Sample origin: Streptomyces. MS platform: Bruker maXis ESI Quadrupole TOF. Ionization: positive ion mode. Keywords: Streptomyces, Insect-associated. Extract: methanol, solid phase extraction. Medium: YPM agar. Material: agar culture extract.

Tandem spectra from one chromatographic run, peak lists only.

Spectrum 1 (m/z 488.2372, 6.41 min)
488.235 | 100; 458.225 | 16; 257.126 | 9; 297.140 | 7; 358.173 | 7; 338.145 | 6; 459.226 | 6; 470.226 | 6; 384.151 | 5; 339.150 | 3

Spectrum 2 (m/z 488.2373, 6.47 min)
488.236 | 100; 458.226 | 16; 338.147 | 8; 358.173 | 8; 297.143 | 6; 257.126 | 5; 328.159 | 4; 459.228 | 4; 339.148 | 3; 258.128 | 3

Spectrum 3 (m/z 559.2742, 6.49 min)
559.272 | 100; 328.163 | 11; 529.261 | 8; 541.264 | 8; 409.187 | 7; 368.178 | 6; 429.211 | 3

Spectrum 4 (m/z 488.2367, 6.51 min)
488.235 | 100; 458.224 | 17; 338.148 | 11; 459.230 | 7; 358.173 | 7; 257.125 | 6; 470.222 | 6; 328.162 | 6; 440.215 | 6; 297.141 | 5

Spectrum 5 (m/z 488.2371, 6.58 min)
488.235 | 100; 458.225 | 19; 358.172 | 8; 470.227 | 8; 338.145 | 6; 257.124 | 5; 440.214 | 4; 459.227 | 4; 441.215 | 4

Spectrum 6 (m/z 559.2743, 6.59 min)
559.273 | 100; 529.263 | 10; 409.182 | 6; 328.164 | 6; 429.210 | 4; 530.265 | 3

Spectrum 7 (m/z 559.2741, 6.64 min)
559.272 | 100; 529.263 | 11; 328.160 | 9; 297.138 | 6; 541.255 | 6; 368.179 | 4; 429.212 | 4

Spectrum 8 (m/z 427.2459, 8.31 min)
427.244 | 100; 425.227 | 5

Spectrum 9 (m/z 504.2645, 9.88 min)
504.263 | 100; 486.252 | 16; 307.149 | 4; 488.299 | 3; 487.257 | 3

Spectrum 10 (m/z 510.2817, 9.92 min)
510.279 | 100; 307.150 | 12; 361.196 | 9; 488.298 | 9; 412.283 | 7; 506.267 | 6; 456.250 | 5

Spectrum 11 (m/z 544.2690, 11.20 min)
544.267 | 100; 526.259 | 2

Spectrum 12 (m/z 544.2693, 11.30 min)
544.266 | 100; 173.133 | 5

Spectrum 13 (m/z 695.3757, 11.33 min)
443.240 | 100; 627.386 | 77; 444.243 | 27; 628.388 | 18; 629.393 | 6

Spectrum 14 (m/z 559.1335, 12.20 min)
559.131 | 100; 207.033 | 6; 356.071 | 5; 223.064 | 5; 357.067 | 5; 266.999 | 5; 355.069 | 5; 281.051 | 4; 268.000 | 4; 282.052 | 3

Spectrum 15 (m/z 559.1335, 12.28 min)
559.130 | 100; 281.051 | 10; 357.067 | 9; 356.070 | 8; 207.033 | 7; 266.999 | 7; 223.064 | 6; 283.048 | 4; 355.069 | 4; 268.998 | 4

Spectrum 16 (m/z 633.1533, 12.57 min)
633.150 | 100; 355.070 | 6; 266.999 | 4; 356.070 | 4; 357.068 | 4; 281.051 | 3; 223.064 | 3; 207.033 | 2; 341.018 | 2; 268.000 | 2

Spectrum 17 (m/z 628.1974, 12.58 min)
355.070 | 100; 266.999 | 50; 281.051 | 39; 223.064 | 34; 341.018 | 27; 356.070 | 21; 207.033 | 21; 357.068 | 14; 268.000 | 9; 282.052 | 7

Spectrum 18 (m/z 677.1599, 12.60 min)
677.158 | 100; 659.147 | 61; 660.148 | 32; 661.145 | 19; 658.150 | 14; 633.148 | 9; 662.145 | 7; 467.102 | 6; 635.148 | 5; 211.019 | 4

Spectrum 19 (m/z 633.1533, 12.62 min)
633.150 | 100; 355.070 | 7; 266.999 | 5; 356.070 | 4; 357.068 | 4; 281.051 | 4; 223.064 | 4; 207.033 | 3; 341.017 | 2; 282.051 | 2

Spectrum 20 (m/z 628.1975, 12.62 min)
355.070 | 100; 266.999 | 55; 281.051 | 46; 223.064 | 34; 341.018 | 28; 356.070 | 25; 207.033 | 22; 357.067 | 15; 268.000 | 10; 342.017 | 8

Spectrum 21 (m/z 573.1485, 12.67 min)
573.146 | 100; 281.050 | 16; 267.998 | 12; 237.080 | 12; 356.070 | 10; 266.998 | 9; 282.052 | 9; 357.070 | 8; 238.082 | 7; 301.209 | 7

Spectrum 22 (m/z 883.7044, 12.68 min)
883.699 | 100; 881.704 | 31; 443.239 | 6; 200.952 | 5; 226.956 | 4

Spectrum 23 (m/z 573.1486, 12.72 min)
573.146 | 100; 281.051 | 17; 237.080 | 14; 283.049 | 13; 238.081 | 8; 355.069 | 8; 239.077 | 7; 356.071 | 7; 267.000 | 7; 282.052 | 6

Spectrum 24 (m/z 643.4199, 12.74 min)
443.240 | 100; 444.243 | 26; 355.069 | 14; 237.080 | 8; 266.999 | 8; 341.018 | 6; 281.052 | 5; 356.069 | 4; 445.245 | 4

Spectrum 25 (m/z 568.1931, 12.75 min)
281.051 | 100; 237.080 | 80; 355.070 | 58; 266.999 | 49; 223.064 | 28; 207.033 | 23; 282.052 | 18; 356.071 | 18; 341.018 | 17; 238.080 | 16

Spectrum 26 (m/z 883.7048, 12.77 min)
883.701 | 100; 881.705 | 41; 200.953 | 9; 226.953 | 6

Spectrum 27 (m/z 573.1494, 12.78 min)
573.146 | 100; 281.051 | 12; 237.079 | 11; 266.999 | 8; 282.052 | 7; 238.081 | 6; 283.049 | 6; 207.032 | 6; 355.069 | 4; 356.070 | 4

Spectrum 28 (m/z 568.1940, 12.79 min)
237.080 | 100; 281.051 | 100; 355.069 | 74; 266.999 | 46; 207.033 | 29; 223.064 | 29; 282.051 | 29; 356.071 | 19; 326.965 | 18; 238.080 | 17

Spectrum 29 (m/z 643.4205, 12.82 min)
443.240 | 100; 444.243 | 20; 355.069 | 13; 237.079 | 8; 266.999 | 6; 281.051 | 6; 341.017 | 4; 356.070 | 4; 445.247 | 4

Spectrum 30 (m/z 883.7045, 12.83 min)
883.701 | 100; 881.704 | 43; 200.952 | 5; 226.952 | 4; 411.186 | 3; 158.965 | 3; 443.241 | 3

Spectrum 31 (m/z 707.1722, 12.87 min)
707.169 | 100; 355.069 | 7; 341.017 | 4; 356.070 | 4; 281.051 | 4; 357.067 | 4; 266.999 | 3; 342.018 | 3; 223.064 | 3; 343.015 | 2

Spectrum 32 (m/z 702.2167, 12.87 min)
355.070 | 100; 341.017 | 58; 281.051 | 47; 266.999 | 35; 356.070 | 27; 223.064 | 27; 207.033 | 16; 342.018 | 15; 357.067 | 14; 429.088 | 12

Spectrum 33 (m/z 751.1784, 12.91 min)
751.175 | 100; 733.164 | 26; 734.165 | 14; 735.163 | 10; 467.102 | 5; 355.070 | 5; 707.167 | 5; 732.166 | 5; 541.119 | 5; 468.101 | 5

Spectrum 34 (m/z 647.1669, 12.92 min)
647.164 | 100; 443.240 | 19; 266.998 | 16; 355.070 | 15; 356.070 | 13; 237.080 | 12; 281.051 | 9; 357.067 | 9; 444.241 | 6; 342.019 | 6

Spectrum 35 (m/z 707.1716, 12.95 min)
707.168 | 100; 355.069 | 13; 341.018 | 7; 356.070 | 6; 281.051 | 6; 266.999 | 6; 357.067 | 5; 342.018 | 5; 282.052 | 4; 223.064 | 4

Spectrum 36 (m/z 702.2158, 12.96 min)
355.069 | 100; 341.017 | 64; 281.051 | 49; 266.999 | 45; 223.064 | 28; 356.070 | 27; 342.017 | 16; 207.033 | 16; 357.068 | 16; 429.088 | 14

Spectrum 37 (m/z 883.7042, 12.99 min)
883.700 | 100; 881.703 | 38; 158.965 | 3; 200.954 | 3; 881.616 | 3; 783.697 | 2; 352.914 | 2

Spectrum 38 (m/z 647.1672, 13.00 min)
647.164 | 100; 355.069 | 20; 237.079 | 16; 266.999 | 13; 356.069 | 13; 357.069 | 10; 281.050 | 9; 238.081 | 8; 282.051 | 7; 341.017 | 7

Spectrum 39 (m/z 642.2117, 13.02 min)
355.069 | 100; 237.079 | 73; 266.999 | 49; 281.051 | 47; 341.017 | 33; 356.069 | 30; 357.067 | 22; 207.033 | 19; 223.064 | 15; 238.080 | 12

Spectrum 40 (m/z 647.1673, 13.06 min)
647.165 | 100; 355.069 | 11; 237.080 | 11; 356.070 | 8; 266.999 | 8; 357.067 | 8; 281.051 | 7; 267.999 | 4; 341.017 | 4; 238.081 | 4

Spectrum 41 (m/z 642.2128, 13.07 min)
355.070 | 100; 237.080 | 63; 281.051 | 47; 266.999 | 47; 341.017 | 29; 356.070 | 23; 357.068 | 14; 223.064 | 12; 207.033 | 12; 268.000 | 10

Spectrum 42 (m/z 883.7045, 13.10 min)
883.701 | 100; 881.706 | 56; 336.925 | 9; 226.952 | 7; 200.950 | 6; 158.965 | 5; 404.916 | 5

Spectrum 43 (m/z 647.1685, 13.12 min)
647.165 | 100; 355.069 | 10; 237.080 | 8; 356.070 | 7; 266.999 | 7; 357.067 | 6; 281.051 | 5; 238.081 | 3; 341.017 | 3; 267.999 | 3

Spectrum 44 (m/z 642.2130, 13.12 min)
355.069 | 100; 237.080 | 62; 281.051 | 47; 266.999 | 45; 341.018 | 31; 356.070 | 26; 223.064 | 16; 357.067 | 14; 207.033 | 11; 238.080 | 11

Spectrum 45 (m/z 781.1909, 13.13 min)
781.187 | 100; 355.069 | 11; 281.051 | 6; 341.017 | 5; 356.070 | 5; 357.068 | 4; 266.999 | 3; 342.018 | 2; 223.064 | 2; 282.051 | 2

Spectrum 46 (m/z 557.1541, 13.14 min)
557.151 | 100; 216.941 | 21; 356.070 | 11; 266.999 | 9; 207.035 | 8; 355.071 | 8; 148.956 | 7; 223.063 | 7; 200.952 | 7; 281.050 | 7

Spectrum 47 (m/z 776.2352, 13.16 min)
355.070 | 100; 281.051 | 48; 341.018 | 46; 266.999 | 29; 356.070 | 26; 223.064 | 19; 357.067 | 16; 429.088 | 14; 207.033 | 12; 342.018 | 11

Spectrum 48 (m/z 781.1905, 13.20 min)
781.187 | 100; 355.069 | 22; 281.051 | 14; 341.017 | 12; 356.070 | 11; 357.067 | 9; 266.999 | 6; 342.018 | 6; 223.064 | 6; 282.051 | 5

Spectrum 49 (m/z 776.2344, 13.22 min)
355.069 | 100; 281.051 | 57; 341.017 | 49; 266.999 | 35; 356.070 | 24; 223.064 | 22; 357.067 | 18; 342.018 | 16; 429.088 | 15; 371.100 | 14

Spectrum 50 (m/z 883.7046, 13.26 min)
883.700 | 100; 881.704 | 50; 200.954 | 2; 226.951 | 2

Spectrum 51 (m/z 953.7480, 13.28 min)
953.744 | 100; 226.953 | 3; 529.431 | 3; 200.954 | 2; 439.216 | 2; 381.385 | 2; 311.309 | 1; 431.278 | 1; 179.001 | 1; 253.023 | 1

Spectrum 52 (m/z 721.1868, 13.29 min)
721.184 | 100; 355.070 | 22; 341.017 | 19; 237.080 | 17; 356.070 | 13; 357.068 | 11; 266.999 | 11; 342.018 | 9; 281.051 | 9; 343.015 | 8

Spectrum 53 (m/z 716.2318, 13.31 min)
355.070 | 100; 341.017 | 83; 237.080 | 79; 281.051 | 45; 266.999 | 41; 356.071 | 33; 342.017 | 30; 429.088 | 22; 238.080 | 19; 357.067 | 17

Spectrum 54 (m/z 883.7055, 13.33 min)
883.701 | 100; 881.705 | 40; 226.952 | 3; 200.952 | 2; 881.854 | 2; 531.433 | 2; 336.927 | 2; 783.692 | 2

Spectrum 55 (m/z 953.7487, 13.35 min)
953.744 | 100; 226.953 | 3; 179.003 | 3; 158.965 | 3; 193.053 | 2; 200.953 | 2; 529.430 | 2; 297.296 | 2; 546.862 | 2; 547.438 | 2

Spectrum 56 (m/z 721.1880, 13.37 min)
721.185 | 100; 355.070 | 12; 237.080 | 11; 341.018 | 9; 356.070 | 8; 281.052 | 6; 267.000 | 6; 342.018 | 6; 357.068 | 5; 343.016 | 4

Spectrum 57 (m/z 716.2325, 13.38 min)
355.070 | 100; 341.018 | 71; 237.080 | 66; 281.051 | 41; 266.999 | 34; 356.070 | 27; 342.018 | 19; 429.088 | 16; 207.033 | 14; 357.067 | 14

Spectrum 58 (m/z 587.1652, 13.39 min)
587.162 | 100; 237.079 | 92; 238.081 | 50; 239.077 | 30; 174.955 | 16; 242.941 | 12; 554.370 | 11; 311.099 | 9; 200.952 | 8; 207.068 | 8

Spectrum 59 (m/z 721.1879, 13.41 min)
721.184 | 100; 355.070 | 10; 237.080 | 9; 341.018 | 7; 356.070 | 6; 281.051 | 5; 266.999 | 5; 357.068 | 5; 342.018 | 4; 343.015 | 4

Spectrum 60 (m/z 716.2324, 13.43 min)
355.069 | 100; 341.018 | 78; 237.080 | 72; 281.051 | 43; 266.999 | 40; 356.070 | 26; 342.017 | 20; 429.088 | 18; 357.068 | 17; 238.080 | 13

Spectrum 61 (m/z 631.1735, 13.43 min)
631.170 | 100; 355.069 | 10; 356.070 | 7; 281.051 | 7; 266.999 | 6; 357.068 | 6; 223.064 | 4; 207.033 | 4; 341.018 | 4; 282.051 | 4

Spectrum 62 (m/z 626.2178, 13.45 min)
355.070 | 100; 281.051 | 74; 266.999 | 65; 223.064 | 46; 341.017 | 44; 207.033 | 32; 356.070 | 31; 357.068 | 19; 282.052 | 15; 268.000 | 14

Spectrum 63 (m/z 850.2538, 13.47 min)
355.070 | 100; 341.017 | 34; 281.051 | 32; 356.070 | 26; 266.999 | 22; 357.067 | 17; 223.064 | 16; 429.089 | 15; 342.018 | 12; 371.100 | 11

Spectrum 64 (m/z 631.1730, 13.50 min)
631.169 | 100; 355.069 | 26; 356.069 | 16; 281.051 | 15; 266.999 | 14; 223.064 | 13; 357.068 | 11; 207.033 | 10; 282.052 | 9; 268.000 | 9

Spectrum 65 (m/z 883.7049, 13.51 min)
883.700 | 100; 881.705 | 41; 200.952 | 5; 783.685 | 2; 519.383 | 2

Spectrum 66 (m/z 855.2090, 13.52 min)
855.206 | 100; 355.070 | 40; 356.070 | 25; 341.017 | 21; 281.052 | 19; 357.066 | 13; 266.998 | 13; 223.064 | 10; 283.051 | 9; 371.101 | 9

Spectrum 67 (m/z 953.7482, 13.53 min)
953.745 | 100; 297.298 | 4; 226.951 | 3; 445.332 | 2; 311.312 | 2; 200.952 | 1; 529.427 | 1; 158.964 | 1; 316.309 | 1; 546.871 | 1

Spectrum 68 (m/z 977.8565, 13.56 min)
977.853 | 100; 226.952 | 7; 938.864 | 6; 200.954 | 4; 158.965 | 3; 939.870 | 3; 974.713 | 3; 937.867 | 2; 973.725 | 2

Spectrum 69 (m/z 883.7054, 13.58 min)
883.702 | 100; 881.706 | 40; 226.952 | 3; 200.953 | 2; 519.385 | 2

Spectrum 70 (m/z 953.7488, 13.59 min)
953.744 | 100; 200.952 | 3; 297.298 | 2; 951.727 | 2; 226.951 | 2; 950.826 | 2; 698.614 | 1; 267.034 | 1; 311.310 | 1; 193.053 | 1

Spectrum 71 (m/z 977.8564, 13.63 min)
977.852 | 100; 226.952 | 5; 158.967 | 3; 938.861 | 3; 200.950 | 3; 937.858 | 3; 973.716 | 2; 939.870 | 2

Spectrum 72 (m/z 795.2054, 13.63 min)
795.202 | 100; 355.069 | 33; 237.080 | 27; 281.051 | 25; 356.070 | 20; 357.067 | 19; 341.017 | 17; 266.999 | 12; 342.018 | 11; 282.051 | 10

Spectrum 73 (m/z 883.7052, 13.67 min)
883.701 | 100; 881.705 | 44; 226.950 | 3; 200.954 | 3; 783.685 | 2; 771.674 | 2; 770.674 | 2

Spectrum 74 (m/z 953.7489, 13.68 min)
953.746 | 100; 297.298 | 5; 311.313 | 3; 158.966 | 2; 529.427 | 2; 180.998 | 2; 193.015 | 2; 950.817 | 2; 226.950 | 2; 546.863 | 2

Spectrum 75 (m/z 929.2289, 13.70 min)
929.225 | 100; 355.070 | 29; 341.018 | 15; 356.070 | 13; 281.051 | 10; 357.068 | 10; 266.999 | 8; 429.087 | 7; 342.018 | 6; 343.015 | 5

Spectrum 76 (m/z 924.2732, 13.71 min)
355.070 | 100; 341.018 | 43; 281.051 | 31; 356.070 | 28; 429.088 | 22; 267.000 | 20; 357.068 | 16; 371.101 | 14; 342.018 | 12; 223.064 | 12

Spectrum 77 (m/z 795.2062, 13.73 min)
795.203 | 100; 355.069 | 21; 237.080 | 16; 341.018 | 12; 281.051 | 12; 356.070 | 11; 266.999 | 7; 342.018 | 7; 357.068 | 6; 282.052 | 4

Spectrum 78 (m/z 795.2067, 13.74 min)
795.203 | 100; 355.070 | 18; 237.080 | 13; 281.051 | 11; 341.018 | 10; 356.070 | 9; 266.999 | 6; 357.067 | 6; 342.018 | 5; 343.016 | 5

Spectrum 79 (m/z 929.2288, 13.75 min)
929.224 | 100; 355.069 | 31; 356.070 | 14; 341.018 | 12; 281.051 | 11; 357.067 | 11; 266.999 | 10; 342.018 | 8; 429.089 | 6; 282.051 | 5

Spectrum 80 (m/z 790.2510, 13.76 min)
355.070 | 100; 237.080 | 62; 341.018 | 55; 281.051 | 50; 266.999 | 27; 356.070 | 27; 342.018 | 15; 357.067 | 14; 429.088 | 14; 371.101 | 11

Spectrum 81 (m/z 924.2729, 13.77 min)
355.070 | 100; 341.018 | 42; 281.051 | 31; 356.070 | 28; 429.089 | 24; 266.999 | 22; 371.101 | 19; 357.068 | 16; 342.019 | 14; 223.064 | 12

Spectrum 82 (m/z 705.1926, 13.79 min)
705.189 | 100; 355.069 | 17; 356.070 | 12; 281.051 | 11; 357.067 | 9; 266.999 | 9; 341.017 | 8; 282.051 | 6; 343.015 | 5; 342.018 | 5

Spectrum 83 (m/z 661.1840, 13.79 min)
237.080 | 100; 661.180 | 100; 238.081 | 35; 239.077 | 30; 163.062 | 7; 311.097 | 5; 207.070 | 5; 240.078 | 5

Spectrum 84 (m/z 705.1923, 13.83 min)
705.189 | 100; 355.069 | 17; 356.070 | 12; 281.051 | 10; 357.067 | 9; 266.999 | 8; 341.017 | 8; 342.018 | 5; 282.052 | 5; 267.999 | 4

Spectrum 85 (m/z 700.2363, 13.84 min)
355.070 | 100; 281.051 | 52; 341.018 | 45; 266.999 | 36; 356.070 | 29; 223.064 | 20; 207.033 | 19; 357.068 | 16; 282.052 | 12; 268.000 | 11

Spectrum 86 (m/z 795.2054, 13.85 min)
795.203 | 100; 355.070 | 32; 341.018 | 25; 237.080 | 24; 281.051 | 18; 356.070 | 15; 357.068 | 14; 266.999 | 12; 342.018 | 8; 238.080 | 7

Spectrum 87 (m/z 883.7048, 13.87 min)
883.700 | 100; 881.706 | 40; 226.953 | 3; 158.965 | 2; 478.878 | 2

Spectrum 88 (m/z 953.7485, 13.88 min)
953.745 | 100; 445.333 | 3; 226.951 | 3; 297.297 | 2; 311.311 | 2; 312.315 | 2; 529.428 | 2; 315.307 | 2; 951.729 | 2; 193.055 | 1

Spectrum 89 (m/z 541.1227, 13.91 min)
541.120 | 100; 281.051 | 18; 282.052 | 12; 283.049 | 11; 147.068 | 6; 327.966 | 3; 326.967 | 3; 328.963 | 3; 200.953 | 2; 284.049 | 2

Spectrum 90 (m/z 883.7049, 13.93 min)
883.701 | 100; 881.705 | 40; 226.952 | 3; 200.953 | 2; 772.667 | 2

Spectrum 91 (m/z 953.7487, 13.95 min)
953.745 | 100; 297.297 | 3; 697.612 | 2; 311.312 | 2; 529.428 | 2; 226.954 | 2; 200.952 | 1; 267.000 | 1; 179.002 | 1; 315.308 | 1

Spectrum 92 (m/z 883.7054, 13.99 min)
883.701 | 100; 881.705 | 46; 783.686 | 3; 226.951 | 2; 774.676 | 2; 200.953 | 2

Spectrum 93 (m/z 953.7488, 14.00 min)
953.744 | 100; 277.147 | 2; 200.955 | 2; 298.296 | 2; 297.297 | 2; 529.430 | 2; 445.335 | 2; 315.307 | 1; 311.313 | 1; 547.438 | 1

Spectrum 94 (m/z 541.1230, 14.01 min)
541.120 | 100; 200.954 | 22; 281.051 | 20; 282.052 | 12; 283.048 | 12; 147.067 | 7; 327.965 | 7; 284.049 | 6; 328.964 | 5; 207.033 | 5

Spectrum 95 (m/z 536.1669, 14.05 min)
281.051 | 100; 147.067 | 36; 282.051 | 28; 326.966 | 21; 283.050 | 21; 200.952 | 16; 341.017 | 15; 299.061 | 14; 415.036 | 12; 221.085 | 11

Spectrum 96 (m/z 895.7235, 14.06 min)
895.720 | 100; 785.691 | 12; 784.691 | 11; 783.690 | 10; 891.357 | 7; 226.952 | 6; 200.953 | 5; 787.703 | 4; 893.350 | 4; 892.357 | 4

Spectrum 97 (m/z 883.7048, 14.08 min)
883.701 | 100; 881.704 | 41; 783.683 | 2; 200.952 | 2; 478.884 | 2; 772.674 | 2; 546.864 | 2

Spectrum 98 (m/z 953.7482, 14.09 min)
953.744 | 100; 297.296 | 3; 226.953 | 3; 312.318 | 2; 529.428 | 2; 949.823 | 2; 179.001 | 2; 200.953 | 2; 311.311 | 2; 445.333 | 2

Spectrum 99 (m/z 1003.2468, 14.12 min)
1003.243 | 100; 355.070 | 65; 341.017 | 33; 356.070 | 28; 281.051 | 27; 357.068 | 18; 429.088 | 16; 266.999 | 14; 371.100 | 12; 342.018 | 11

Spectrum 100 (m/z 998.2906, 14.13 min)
355.070 | 100; 341.018 | 48; 281.051 | 36; 356.070 | 35; 429.088 | 30; 371.101 | 22; 266.999 | 19; 357.068 | 18; 342.018 | 15; 430.088 | 11

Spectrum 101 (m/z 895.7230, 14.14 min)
895.720 | 100; 783.691 | 13; 785.692 | 12; 200.952 | 7; 786.695 | 6; 158.965 | 5; 226.950 | 5; 784.688 | 5

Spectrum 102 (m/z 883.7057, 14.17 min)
883.702 | 100; 881.704 | 43; 783.682 | 2; 237.081 | 2; 226.951 | 2

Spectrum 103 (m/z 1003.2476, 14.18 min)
1003.243 | 100; 355.069 | 79; 341.017 | 37; 356.070 | 30; 281.051 | 25; 357.067 | 25; 267.000 | 19; 429.088 | 19; 371.100 | 15; 342.018 | 14

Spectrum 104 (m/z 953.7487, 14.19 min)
953.744 | 100; 297.295 | 3; 200.953 | 2; 311.310 | 2; 226.950 | 2; 193.016 | 2; 698.618 | 2; 298.304 | 2; 529.427 | 1; 546.866 | 1

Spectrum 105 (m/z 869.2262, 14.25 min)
869.222 | 100; 355.070 | 38; 237.080 | 21; 341.018 | 18; 281.051 | 17; 356.070 | 16; 357.068 | 14; 266.999 | 9; 343.016 | 6; 342.018 | 6

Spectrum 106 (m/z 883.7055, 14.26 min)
883.701 | 100; 881.705 | 40; 237.080 | 4; 772.673 | 3; 200.954 | 2; 158.966 | 2; 783.691 | 2

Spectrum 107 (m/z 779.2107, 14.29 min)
779.208 | 100; 355.070 | 46; 281.051 | 19; 341.018 | 19; 266.999 | 18; 356.070 | 18; 357.067 | 14; 342.018 | 9; 343.016 | 6; 429.088 | 6

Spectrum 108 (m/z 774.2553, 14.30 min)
355.070 | 100; 341.018 | 43; 281.051 | 39; 266.999 | 33; 356.070 | 28; 357.068 | 15; 207.033 | 13; 429.088 | 13; 342.018 | 13; 223.064 | 10

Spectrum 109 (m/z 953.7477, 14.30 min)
953.745 | 100; 297.295 | 3; 226.951 | 2; 529.426 | 2; 200.953 | 2; 237.080 | 2; 193.053 | 2; 179.002 | 1; 949.819 | 1; 311.312 | 1

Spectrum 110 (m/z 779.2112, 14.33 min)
779.208 | 100; 355.070 | 43; 356.070 | 22; 341.018 | 20; 281.051 | 20; 357.068 | 17; 266.999 | 16; 342.018 | 10; 343.015 | 9; 282.052 | 9

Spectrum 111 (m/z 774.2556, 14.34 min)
355.069 | 100; 341.017 | 38; 281.051 | 34; 356.070 | 27; 266.999 | 24; 357.067 | 15; 342.017 | 13; 223.064 | 13; 429.088 | 11; 371.101 | 9

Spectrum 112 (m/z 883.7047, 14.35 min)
883.701 | 100; 881.705 | 44; 237.080 | 3; 783.689 | 3; 771.667 | 2; 200.953 | 2

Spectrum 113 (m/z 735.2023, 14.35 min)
237.080 | 100; 735.199 | 82; 238.081 | 34; 239.078 | 20; 207.069 | 6; 311.097 | 5

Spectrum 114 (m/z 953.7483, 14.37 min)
953.744 | 100; 297.296 | 3; 311.313 | 3; 179.001 | 2; 312.314 | 2; 529.426 | 2; 200.952 | 2; 298.298 | 2; 949.825 | 2; 267.037 | 2

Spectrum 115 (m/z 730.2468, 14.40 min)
237.080 | 100; 238.080 | 22; 239.078 | 6; 207.070 | 6; 311.098 | 4

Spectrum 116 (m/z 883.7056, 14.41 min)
883.701 | 100; 881.704 | 49; 237.079 | 5

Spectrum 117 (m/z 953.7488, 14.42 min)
953.745 | 100; 297.297 | 4; 311.312 | 2; 179.003 | 2; 381.391 | 2; 445.333 | 1; 226.951 | 1; 530.427 | 1; 158.964 | 1; 200.952 | 1

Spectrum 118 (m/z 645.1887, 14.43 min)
237.080 | 100; 645.185 | 74; 238.080 | 36; 239.078 | 26; 207.070 | 8; 208.070 | 4
